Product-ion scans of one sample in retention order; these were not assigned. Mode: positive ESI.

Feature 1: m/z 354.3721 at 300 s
strong (>30%): 149.0222 354.3728
medium (5-30%): 150.0276 151.0278 205.0854 284.2961 313.1442 337.2248
weak (<5%): 59.0521 87.0451 206.0884 207.0947 281.1630 309.2396

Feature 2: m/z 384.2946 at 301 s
strong (>30%): 354.3738
medium (5-30%): 149.0228 151.0279 284.2944 337.2231 367.2720 384.3000
weak (<5%): 59.0504 150.0289 175.1310 281.1701 302.1433 313.2364 354.2494

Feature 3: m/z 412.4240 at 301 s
strong (>30%): 354.3743
medium (5-30%): 59.0629 149.0249 175.1335 284.2944 337.2246 354.2481 367.2730 384.3344
weak (<5%): 203.1290 302.1489 384.2823 395.2632 395.3642

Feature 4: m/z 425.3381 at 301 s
strong (>30%): 354.3731
medium (5-30%): 175.1322 284.2949 337.2280 354.2763 363.3370 367.2672 384.3345 395.2635 395.4017 412.2687 412.2998 412.4356 425.3395

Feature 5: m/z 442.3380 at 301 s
strong (>30%): 149.0239 354.3758 433.3320
medium (5-30%): 59.0523 275.1630 293.1776 384.3400 395.2610 412.2938 412.3929 412.4153 425.3235 433.2723 442.3429

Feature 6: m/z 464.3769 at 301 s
strong (>30%): 74.0980 149.0218 354.3722 425.3141 433.3320 442.3133
medium (5-30%): 275.1614 307.1855 327.2792 367.2629 384.3164 384.3354 412.2976 464.3760

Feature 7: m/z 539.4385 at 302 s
strong (>30%): 354.3787 425.3198 433.3322 464.3741 522.4207
medium (5-30%): 149.0222 149.0979 191.1047 208.1337 252.1173 384.3470 442.3059 442.3366 539.4337

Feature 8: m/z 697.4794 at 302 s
strong (>30%): 184.0730 675.5446
medium (5-30%): 638.4528 675.4255
weak (<5%): 354.3711 433.3344 442.2994 514.4596 522.4167 657.5263

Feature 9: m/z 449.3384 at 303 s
strong (>30%): 59.0623 149.0225
medium (5-30%): 279.1597 391.2837 449.3390
weak (<5%): 167.0324 255.1958 301.1357 399.2466 399.2971 399.3322

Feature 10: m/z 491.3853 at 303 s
strong (>30%): 59.0624 391.2852 449.3405 478.3862 491.3808
medium (5-30%): 149.0211 167.0300 279.1574 357.3088 399.2671 399.3315 449.3849
weak (<5%): 399.2469 418.1569

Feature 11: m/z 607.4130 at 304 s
strong (>30%): 391.2836 449.3363 478.3839 491.3829
medium (5-30%): 59.0631 149.0254 279.1606 336.1692 357.3015 362.0840 418.1621 478.4308 491.2896 491.4239

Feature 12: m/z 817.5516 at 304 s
strong (>30%): 688.3942 711.4993 722.5320 817.5444
medium (5-30%): 163.1102 184.0726 219.1733 576.2661 632.3289 653.4384 670.4711 722.4253 744.4620 800.5192

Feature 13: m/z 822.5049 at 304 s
strong (>30%): 632.3284 688.3943 722.5303 817.5467 822.5112
medium (5-30%): 163.1102 184.0729 219.1737 470.2306 526.2914 576.2679 711.5063 744.4596 800.5272

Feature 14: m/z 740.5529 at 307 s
strong (>30%): 184.0724 678.5090 702.5633
medium (5-30%): 702.5031
weak (<5%): 185.0757 219.1720 413.2670 663.3799 663.4609 676.3266 740.5616

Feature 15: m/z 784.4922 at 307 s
strong (>30%): 678.5022 702.5528
medium (5-30%): 184.0735 643.4650 784.4930
weak (<5%): 185.0749 350.3472 599.4984 663.3591 740.4052 740.4512 740.5145 740.5602 740.6289

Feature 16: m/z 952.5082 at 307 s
strong (>30%): 930.5287
medium (5-30%): 207.9972 745.5172 858.5598 952.5074
weak (<5%): 673.5220 678.5117 723.5402 843.4919 865.4775

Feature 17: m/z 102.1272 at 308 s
strong (>30%): 60.0462 60.0824 102.1280
weak (<5%): 53.0042 57.0711 58.0663 59.0679 59.9012 74.0953 74.1055 84.0809

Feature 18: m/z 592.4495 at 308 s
strong (>30%): 592.4486
medium (5-30%): 337.2164 338.3415 353.3578
weak (<5%): 254.1622 270.1036 321.1933 321.3132 337.1336 338.2165 338.2349 353.1732 534.3315 590.5641

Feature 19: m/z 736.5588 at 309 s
strong (>30%): 184.0732 678.5038 701.5614
medium (5-30%): 710.5095 736.5557
weak (<5%): 569.4501 683.5330 683.5714 692.5047 699.3374 710.4200 710.4587 710.5825

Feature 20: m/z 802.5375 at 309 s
strong (>30%): 184.0718 678.5031 701.5606 802.5347
medium (5-30%): 710.5152 736.5162 736.5515
weak (<5%): 219.1754 551.5063 592.4576 683.5463 692.5032 710.4129 736.4442

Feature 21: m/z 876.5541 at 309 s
strong (>30%): 599.5038 852.5551 876.5535
medium (5-30%): 184.0727 859.5333
weak (<5%): 313.2721

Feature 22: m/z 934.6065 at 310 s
strong (>30%): 623.5040 876.5565
medium (5-30%): 599.5042 852.5561 883.5330 900.5608
weak (<5%): 184.0733 313.2724 471.2382 527.2994 637.2972 693.3613 749.4277 805.4966

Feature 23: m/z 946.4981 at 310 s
strong (>30%): 623.5040 876.5571 934.6378 946.4949
medium (5-30%): 184.0728 527.2965 531.2178 599.4977 693.3656 749.4247 852.5543 859.4599 883.5294 900.5658

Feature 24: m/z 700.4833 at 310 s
strong (>30%): 623.5031 700.4915
medium (5-30%): 233.1757 425.3123 442.3359 511.1881 517.4189 567.2621 623.3152 623.3577 623.3902 623.5436 623.5798 641.4189

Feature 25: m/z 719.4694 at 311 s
strong (>30%): 219.1731 623.5035 700.4934 702.4528 719.4720
medium (5-30%): 184.0706 425.3118 442.3380 496.2744 517.4219 623.3192 623.3452 641.4207 700.5720

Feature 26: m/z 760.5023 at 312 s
strong (>30%): 184.0726 702.5643 723.5371 728.5219
medium (5-30%): 540.4745 619.4684 664.4670 760.4922
weak (<5%): 59.0622 185.0770 575.4953 575.5164 701.5668

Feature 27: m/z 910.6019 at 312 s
strong (>30%): 725.5432 852.5568
medium (5-30%): 184.0731 702.5603 723.5385 724.5403 760.5821
weak (<5%): 385.2755 386.2769 619.4739 664.4666 728.5262 760.5013

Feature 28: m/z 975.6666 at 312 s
strong (>30%): 725.5459 852.5557 910.5564 975.6699
medium (5-30%): 723.5369 724.5425
weak (<5%): 59.0623 184.0729 385.2775 386.2806 387.2847

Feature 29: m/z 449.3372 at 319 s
strong (>30%): 59.0624 149.0228
medium (5-30%): 167.0325 279.1576 391.2847 449.3399
weak (<5%): 121.0269 301.1422

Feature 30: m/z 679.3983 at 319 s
strong (>30%): 653.4431 679.3923
medium (5-30%): 59.0623 119.0851 621.3414 670.4687
weak (<5%): 385.2928 519.3690 533.3482

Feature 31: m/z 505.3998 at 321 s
strong (>30%): 59.0621 505.4011
medium (5-30%): 391.3530 409.2779 409.3644 409.3995 426.3142
weak (<5%): 59.0862 217.1446 241.1734 301.1325 426.2810 426.3024 426.3990

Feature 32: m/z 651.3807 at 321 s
strong (>30%): 159.0792 505.4020 595.3128 651.3799
medium (5-30%): 215.1404 231.0813 253.1204 377.3349 409.2790 426.2693 426.3005 505.3253 505.3693 539.2457

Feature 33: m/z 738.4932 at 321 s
strong (>30%): 184.0729 689.5626
medium (5-30%): 738.4955
weak (<5%): 88.1135 549.4857 595.3157 651.3805 671.5571

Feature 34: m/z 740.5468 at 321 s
strong (>30%): 689.5605 740.5458
medium (5-30%): 88.1128 184.0730 738.5035
weak (<5%): 505.4000 549.4915 597.4848 651.3823 651.5345 671.5436 681.4924 689.3882 723.4393

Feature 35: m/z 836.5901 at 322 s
strong (>30%): 625.5195 669.4896 778.5391 810.5158
medium (5-30%): 184.0725 339.2896 385.2755 651.5294 836.5803
weak (<5%): 575.5015 650.5302 689.5604 740.5468 760.5294

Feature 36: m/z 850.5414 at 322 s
strong (>30%): 669.4869 778.5421 810.5134 836.5711 850.5494
medium (5-30%): 184.0728 625.5212 651.5297 832.5838
weak (<5%): 649.5178 650.5273 667.4749 695.5031 791.4670

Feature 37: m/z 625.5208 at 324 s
strong (>30%): 429.3730 447.3463 625.5181
medium (5-30%): 149.0216 165.0902 339.2908 534.4525
weak (<5%): 59.0633 289.1744 307.1908 359.2937 393.2998 401.3389 534.3605

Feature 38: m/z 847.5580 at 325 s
strong (>30%): 599.5052
medium (5-30%): 313.2736 645.4875 771.5188 788.5344
weak (<5%): 361.2731 601.5210 603.5248 647.4921 730.5394 754.5414 786.5142 847.5595

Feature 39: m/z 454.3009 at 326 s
strong (>30%): 149.0204 313.1383 382.2412 382.2743 382.3795 413.2640
medium (5-30%): 101.0616 175.1317 205.0840 309.2194 313.1908 313.3252 365.2573 382.3330

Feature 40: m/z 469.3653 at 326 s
strong (>30%): 149.0241 382.2426 413.2623 454.3303 469.3683
medium (5-30%): 117.0415 205.0825 313.3332 347.3321 365.2116 365.3388 382.2768 382.2933 454.2871

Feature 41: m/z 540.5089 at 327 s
strong (>30%): 165.0905 211.0977 463.3857 469.3335
medium (5-30%): 59.0626 191.1047 382.2785 382.3620 454.3029 469.3657 498.3322 498.3942 498.4182 523.4197

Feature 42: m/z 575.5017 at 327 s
strong (>30%): 165.0898 463.3830 498.4161 575.4961
medium (5-30%): 211.0957 382.2518 382.2910 454.4262 469.3293 469.3703 498.3250 498.3618 540.4052 540.4398

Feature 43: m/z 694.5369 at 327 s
strong (>30%): 184.0717 579.5342 692.5210
medium (5-30%): 575.5013 694.5314
weak (<5%): 165.0877 211.0966 413.2678 463.3865 469.3301 469.3589 469.3918 498.4257 523.4123

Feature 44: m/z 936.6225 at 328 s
strong (>30%): 878.5689 936.6235
medium (5-30%): 184.0722 804.5565
weak (<5%): 875.7595 932.5447

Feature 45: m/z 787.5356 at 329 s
strong (>30%): 646.4913
medium (5-30%): 184.0730 601.5173 602.5231 645.4852 719.5724
weak (<5%): 385.2721 386.2757

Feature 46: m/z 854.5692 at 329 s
strong (>30%): 646.4930 787.5148 854.5701
medium (5-30%): 184.0732 385.2757 602.5260 719.5745 792.5182
weak (<5%): 310.2733 386.2700 601.5109 603.5338 645.4876 792.5916

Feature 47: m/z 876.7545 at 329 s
strong (>30%): 675.5336 854.5693 860.5477
medium (5-30%): 184.0704 599.4991 646.4927 787.5120 792.5157
weak (<5%): 385.2789 599.5203 602.5421 624.5048 792.5555 859.5571

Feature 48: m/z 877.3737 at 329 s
strong (>30%): 675.5314 787.5192 854.5673 860.5486
medium (5-30%): 184.0726 599.5015 624.5118 646.4847 792.5167
weak (<5%): 385.2694 600.5178 645.4916 719.5662 859.5237

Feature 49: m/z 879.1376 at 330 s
strong (>30%): 184.0724
medium (5-30%): 124.9992 185.0746 876.7706
weak (<5%): 86.0966 184.8553 184.9601 550.3268 551.3326 568.3391 569.3444 675.5411 854.5768 875.7715

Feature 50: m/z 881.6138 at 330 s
strong (>30%): 184.0728 185.0757 879.5778
medium (5-30%): 186.0774 696.5093 878.5754 878.7667
weak (<5%): 124.9998 187.0793

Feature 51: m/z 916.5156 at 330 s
strong (>30%): 717.4872 841.4814 900.5558
weak (<5%): 695.5060 857.4548 881.5798 901.5596

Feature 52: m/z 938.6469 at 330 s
strong (>30%): 880.5788 900.5551
medium (5-30%): 184.0727 717.4884 841.4772 857.4538 879.5718 916.5281
weak (<5%): 185.0760 733.4670 753.5703

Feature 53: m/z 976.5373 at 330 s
strong (>30%): 880.5781
medium (5-30%): 184.0736 879.5759 900.5460 916.5214 938.6268 976.5421
weak (<5%): 185.0760 717.4854 753.5735 841.4818 857.4730

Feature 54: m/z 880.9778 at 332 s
strong (>30%): 184.0733
medium (5-30%): 185.0761 186.0777 696.5073
weak (<5%): 124.9998 695.5009 877.7689 878.7677

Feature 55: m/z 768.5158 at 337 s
strong (>30%): 730.5400
medium (5-30%): 184.0735 361.2709 768.5207
weak (<5%): 310.2735

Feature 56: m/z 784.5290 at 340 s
strong (>30%): 184.0725 219.1743 780.5538
medium (5-30%): 784.5389
weak (<5%): 599.4999 756.5516

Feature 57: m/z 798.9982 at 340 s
strong (>30%): 219.1743 780.5541 784.5427
medium (5-30%): 184.0730 599.5021
weak (<5%): 203.1430 614.5272 643.4758

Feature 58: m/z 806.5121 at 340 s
strong (>30%): 184.0730 219.1741 780.5524 784.5390
medium (5-30%): 185.0764 186.0778 220.1774
weak (<5%): 221.1794 370.1749 588.3333 599.5060 799.5381 803.9847

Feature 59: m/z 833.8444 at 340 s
strong (>30%): 806.5540 822.4821
medium (5-30%): 184.0723
weak (<5%): 185.0762 186.0763 637.5232 649.5175 780.5573 784.5759 799.5355 806.4754

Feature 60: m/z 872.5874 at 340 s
strong (>30%): 854.5709
medium (5-30%): 184.0732 872.5826
weak (<5%): 577.5225 833.5883

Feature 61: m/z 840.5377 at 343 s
strong (>30%): 792.5530 840.5380
medium (5-30%): 184.0723 580.5331 699.5110 782.5611
weak (<5%): 579.5316 621.4867 697.5063 698.5120 704.5783 762.5146 781.5614 823.5452

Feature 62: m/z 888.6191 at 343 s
strong (>30%): 830.5682 888.6089
medium (5-30%): 184.0724 580.5367 699.5162 703.5614 782.5510 792.5526 840.5305
weak (<5%): 579.5316 697.5093 698.5133 702.5513 781.5577

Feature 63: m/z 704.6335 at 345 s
strong (>30%): 184.0730 185.0751
medium (5-30%): 124.9998 184.8564 184.9616 686.5683 702.3364
weak (<5%): 86.0974 104.1074 166.0625 185.7891 187.1750 503.4986 627.4941

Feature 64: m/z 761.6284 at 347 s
strong (>30%): 184.0731 703.5761 725.5587
medium (5-30%): 542.4904 666.4832 761.6193
weak (<5%): 707.5450

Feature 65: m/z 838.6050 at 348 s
strong (>30%): 652.5387 653.5403 697.5179
medium (5-30%): 651.5349
weak (<5%): 341.3051 342.3082 354.2843 385.2744 386.2756 387.2860 399.2726 695.2933 780.5530 835.8724

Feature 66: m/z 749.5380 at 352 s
strong (>30%): 184.0730 577.5182 730.5941
medium (5-30%): 185.0760
weak (<5%): 124.9994 712.5820 730.5167 749.5329

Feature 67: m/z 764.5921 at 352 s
strong (>30%): 706.5385
medium (5-30%): 184.0730 577.5208 621.4895 623.5000 730.5910 762.5179
weak (<5%): 579.5248

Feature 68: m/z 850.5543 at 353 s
strong (>30%): 651.5346 782.5719 818.5671
medium (5-30%): 184.0729 219.1734 625.5162 810.5291
weak (<5%): 220.1780 695.5027 706.5358 763.4629 773.5311 832.5725 832.6041

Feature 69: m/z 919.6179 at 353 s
strong (>30%): 627.5357
medium (5-30%): 341.3052 887.5667 904.5833
weak (<5%): 651.5370 919.6111

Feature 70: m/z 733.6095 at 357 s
strong (>30%): 184.0734 185.0761
medium (5-30%): 731.2221
weak (<5%): 86.0979 125.0004 369.3531 497.3439

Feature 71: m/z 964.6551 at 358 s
strong (>30%): 906.6028 928.5846
medium (5-30%): 184.0736 733.5598 745.5181 869.5164 964.6585
weak (<5%): 779.6028 928.7515

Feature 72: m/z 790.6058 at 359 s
strong (>30%): 732.5527 754.5343
medium (5-30%): 184.0716 369.3505 571.4679 603.5355 605.5361 649.5095 695.4607
weak (<5%): 146.9815 404.3877 549.4878 604.5310 752.1245

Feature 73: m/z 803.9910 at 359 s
strong (>30%): 732.5549 754.5338 790.5530
medium (5-30%): 184.0711 369.3533 571.4711 603.5377 605.5444 649.5189 695.4744
weak (<5%): 404.3857 549.4851 604.5424 695.4396

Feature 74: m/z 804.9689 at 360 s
strong (>30%): 732.5518 754.5373
medium (5-30%): 184.0734 369.3541 603.5341 605.5455 649.5133 695.4656 790.5481 790.5991
weak (<5%): 404.3866 549.4910 571.4644 604.5622

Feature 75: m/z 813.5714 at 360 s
strong (>30%): 627.5355 628.5374
medium (5-30%): 341.3048 342.3088
weak (<5%): 203.1777 374.2692

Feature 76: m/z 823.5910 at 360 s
strong (>30%): 628.5386 813.5448
medium (5-30%): 184.0724 341.3038 627.5363
weak (<5%): 342.3113 651.5197 806.5625 812.5250

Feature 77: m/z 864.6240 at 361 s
strong (>30%): 806.5697
medium (5-30%): 184.0727 723.5357
weak (<5%): 628.5389 813.5471 822.5954 823.6079

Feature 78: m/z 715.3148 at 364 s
strong (>30%): 184.0727 681.4752 698.5022 705.5903
weak (<5%): 547.4060 557.4920 561.3928 574.4848 663.4357

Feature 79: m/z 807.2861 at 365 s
strong (>30%): 184.0727
medium (5-30%): 185.0751 782.5716 805.0016
weak (<5%): 86.0973 124.9996 184.9614 496.3381 497.3436 624.5052

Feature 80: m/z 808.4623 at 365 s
strong (>30%): 184.0730
medium (5-30%): 185.0760 186.0776 805.9995
weak (<5%): 124.9994

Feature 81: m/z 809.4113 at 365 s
strong (>30%): 184.0732
medium (5-30%): 185.0758 186.0772
weak (<5%): 807.0022

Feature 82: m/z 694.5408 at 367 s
strong (>30%): 579.5352
medium (5-30%): 579.5659 694.5507

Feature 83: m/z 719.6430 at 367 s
strong (>30%): 184.0729 185.0759
medium (5-30%): 186.0776 701.5884
weak (<5%): 124.9998 579.5330 717.3044

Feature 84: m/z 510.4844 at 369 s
strong (>30%): 264.2688 492.4838
medium (5-30%): 236.2360 252.2674 254.2485
weak (<5%): 60.0461 133.0862 184.0733

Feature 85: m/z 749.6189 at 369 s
strong (>30%): 184.0732 549.4882 690.5430
medium (5-30%): 749.6130
weak (<5%): 690.4789

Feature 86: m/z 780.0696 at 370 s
strong (>30%): 385.2732 690.5342 772.5269
medium (5-30%): 184.0710 388.2595 549.4866 597.4839 631.5080 651.5253 721.4739 749.6148 756.5591
weak (<5%): 591.5345 623.5014

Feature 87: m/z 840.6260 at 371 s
strong (>30%): 699.5350 782.5705 834.5953
medium (5-30%): 184.0734 655.5576
weak (<5%): 185.0748 413.3046 653.5476 654.5543

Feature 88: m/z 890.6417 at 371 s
strong (>30%): 699.5358 782.5702 832.5869 840.5573
medium (5-30%): 184.0727 655.5602 890.6366
weak (<5%): 413.3056 613.5563 654.5493 759.5675 834.5912

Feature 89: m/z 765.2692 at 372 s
strong (>30%): 623.5029 624.5066
medium (5-30%): 313.2744 580.5391 622.5210 625.5546 625.9498 626.1561 626.3340 626.5219
weak (<5%): 314.2781 355.2835 386.2784 763.0906

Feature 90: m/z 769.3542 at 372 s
strong (>30%): 624.5078
medium (5-30%): 623.5021
weak (<5%): 239.2367 313.2743 314.2763 354.2798 355.2834 386.2802 580.5407 600.5078 626.5147 627.5175 628.5203 765.5204

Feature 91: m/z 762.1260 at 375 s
strong (>30%): 748.5425
medium (5-30%): 184.0729 361.2729 388.2606 599.5024 607.5049
weak (<5%): 185.0770 186.0772 203.1778 484.2850 577.5219 621.4881 719.4641 740.5193

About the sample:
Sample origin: Mus musculus
Time: 1 year old
Method: QTOF positive mode
Material: retinal tissue
Genotype: ABCA1/ABCG1 double knockout, RPE specific (Tyrosinase Cre)
Sex: female
Dataset: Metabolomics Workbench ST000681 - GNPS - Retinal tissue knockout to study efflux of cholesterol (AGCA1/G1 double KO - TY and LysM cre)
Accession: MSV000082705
